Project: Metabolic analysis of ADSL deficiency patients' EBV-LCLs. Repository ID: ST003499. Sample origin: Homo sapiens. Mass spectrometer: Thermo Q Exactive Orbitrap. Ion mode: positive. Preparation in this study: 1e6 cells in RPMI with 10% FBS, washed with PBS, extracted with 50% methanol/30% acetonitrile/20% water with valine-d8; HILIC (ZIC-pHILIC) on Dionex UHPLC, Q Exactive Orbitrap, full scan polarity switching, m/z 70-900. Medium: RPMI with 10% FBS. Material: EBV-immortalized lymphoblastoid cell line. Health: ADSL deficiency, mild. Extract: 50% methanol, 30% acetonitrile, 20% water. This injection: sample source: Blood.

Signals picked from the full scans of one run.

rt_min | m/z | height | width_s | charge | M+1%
2.02 | 322.186 | 1.0e5 | 14 | - | -
2.02 | 215.103 | 9.3e4 | 14 | - | -
2.04 | 186.132 | 2.4e5 | 25 | - | -
2.04 | 316.177 | 1.7e5 | 14 | - | -
2.04 | 111.044 | 1.5e5 | 21 | - | -
2.04 | 185.117 | 1.2e5 | 30 | - | -
2.04 | 255.159 | 9.1e4 | 9 | - | -
2.06 | 302.196 | 4.2e5 | 19 | - | -
2.06 | 880.717 | 2.3e5 | 47 | - | -
2.06 | 212.087 | 2.0e5 | 15 | - | -
2.06 | 260.149 | 1.7e5 | 30 | - | -
2.06 | 316.212 | 1.6e5 | 24 | - | -
2.06 | 275.137 | 1.3e5 | 31 | - | -
2.08 | 304.175 | 1.6e5 | 26 | - | -
2.08 | 171.102 | 1.0e5 | 24 | - | -
2.08 | 302.160 | 9.6e4 | 16 | - | -
2.10 | 320.243 | 1.5e5 | 45 | - | -
2.10 | 155.070 | 9.3e4 | 25 | - | -
2.12 | 881.720 | 1.3e5 | 37 | - | -
2.14 | 237.170 | 9.7e4 | 43 | - | -
2.17 | 360.047 | 9.6e4 | 26 | - | -
2.17 | 273.134 | 8.8e4 | 10 | - | -
2.17 | 288.225 | 8.7e4 | 29 | - | -
2.17 | 137.096 | 8.3e4 | 7 | - | -
2.19 | 300.290 | 5.1e5 | 22 | 1 | 20
2.19 | 179.128 | 1.5e5 | 30 | - | -
2.19 | 186.149 | 1.4e5 | 29 | - | -
2.19 | 254.158 | 1.3e5 | 32 | - | -
2.19 | 163.123 | 1.3e5 | 24 | - | -
2.19 | 216.159 | 1.2e5 | 12 | - | -
2.19 | 149.117 | 9.6e4 | 29 | - | -
2.19 | 182.118 | 9.1e4 | 40 | - | -
2.19 | 227.128 | 8.8e4 | 7 | - | -
2.19 | 165.091 | 8.5e4 | 10 | - | -
2.21 | 239.148 | 3.8e5 | 25 | - | -
2.21 | 115.095 | 2.7e5 | 24 | - | -
2.21 | 177.063 | 2.3e5 | 16 | - | -
2.21 | 72.044 | 1.9e5 | 26 | - | -
2.21 | 298.274 | 1.2e5 | 19 | - | -
2.21 | 140.107 | 1.1e5 | 24 | - | -
2.21 | 288.144 | 8.9e4 | 15 | - | -
2.21 | 228.269 | 8.5e4 | 11 | - | -
2.21 | 202.144 | 8.0e4 | 15 | - | -
2.21 | 271.115 | 7.4e4 | 9 | - | -
2.23 | 212.149 | 1.8e5 | 19 | - | -
2.23 | 152.107 | 1.7e5 | 24 | - | -
2.23 | 192.160 | 1.6e5 | 20 | - | -
2.23 | 264.144 | 7.6e4 | 21 | - | -
2.23 | 109.065 | 7.2e4 | 14 | - | -
2.25 | 89.060 | 1.3e5 | 16 | - | -
2.27 | 256.059 | 9.2e4 | 26 | - | -
2.27 | 237.149 | 8.1e4 | 12 | - | -
2.29 | 196.126 | 1.5e5 | 24 | - | -
2.29 | 160.133 | 1.0e5 | 15 | - | -
2.29 | 162.113 | 9.3e4 | 10 | - | -
2.29 | 244.154 | 8.4e4 | 36 | - | -
2.31 | 138.091 | 9.2e5 | 22 | 1 | 10
2.31 | 246.170 | 6.6e5 | 16 | 1 | 13
2.31 | 139.018 | 4.2e5 | 16 | - | -
2.31 | 152.071 | 3.5e5 | 11 | - | -
2.31 | 168.946 | 3.2e5 | 25 | - | -
2.31 | 247.167 | 3.0e5 | 6 | - | -
2.31 | 208.133 | 3.0e5 | 27 | - | -
2.31 | 225.135 | 2.4e5 | 9 | - | -
2.31 | 144.066 | 2.1e5 | 14 | - | -
2.31 | 133.076 | 2.0e5 | 22 | - | -
2.31 | 124.076 | 1.9e5 | 24 | - | -
2.31 | 212.106 | 1.4e5 | 11 | - | -
2.31 | 208.154 | 1.0e5 | 27 | - | -
2.31 | 193.095 | 8.2e4 | 19 | - | -
2.31 | 225.123 | 7.3e4 | 5 | - | -
2.33 | 271.075 | 8.5e5 | 16 | 1 | 14
2.33 | 130.086 | 8.5e5 | 16 | - | -
2.33 | 168.123 | 6.5e5 | 12 | - | -
2.33 | 170.118 | 4.8e5 | 6 | - | -
2.33 | 192.069 | 3.9e5 | 6 | - | -
2.33 | 188.128 | 3.2e5 | 10 | - | -
2.33 | 131.118 | 2.8e5 | 19 | - | -
2.33 | 173.078 | 2.8e5 | 11 | - | -
2.33 | 242.100 | 2.6e5 | 10 | - | -
2.33 | 110.060 | 2.5e5 | 19 | - | -
2.33 | 133.086 | 1.6e5 | 26 | - | -
2.33 | 74.060 | 1.5e5 | 39 | - | -
2.33 | 174.055 | 1.4e5 | 9 | - | -
2.33 | 219.098 | 1.4e5 | 24 | - | -
2.33 | 121.040 | 1.4e5 | 15 | - | -
2.33 | 88.112 | 1.3e5 | 27 | - | -
2.33 | 326.378 | 1.1e5 | 24 | - | -
2.33 | 132.066 | 1.1e5 | 25 | - | -
2.33 | 198.088 | 1.1e5 | 14 | - | -
2.33 | 105.954 | 9.0e4 | 22 | - | -
2.33 | 117.066 | 7.9e4 | 15 | - | -
2.33 | 212.081 | 7.5e4 | 10 | - | -
2.35 | 234.918 | 3.4e5 | 21 | - | -
2.35 | 318.900 | 9.5e4 | 12 | - | -
2.35 | 168.069 | 9.0e4 | 16 | - | -
2.35 | 279.091 | 8.5e4 | 7 | - | -
2.35 | 174.992 | 7.9e4 | 19 | - | -
2.37 | 274.910 | 1.6e5 | 19 | - | -
2.37 | 296.052 | 9.9e4 | 16 | - | -
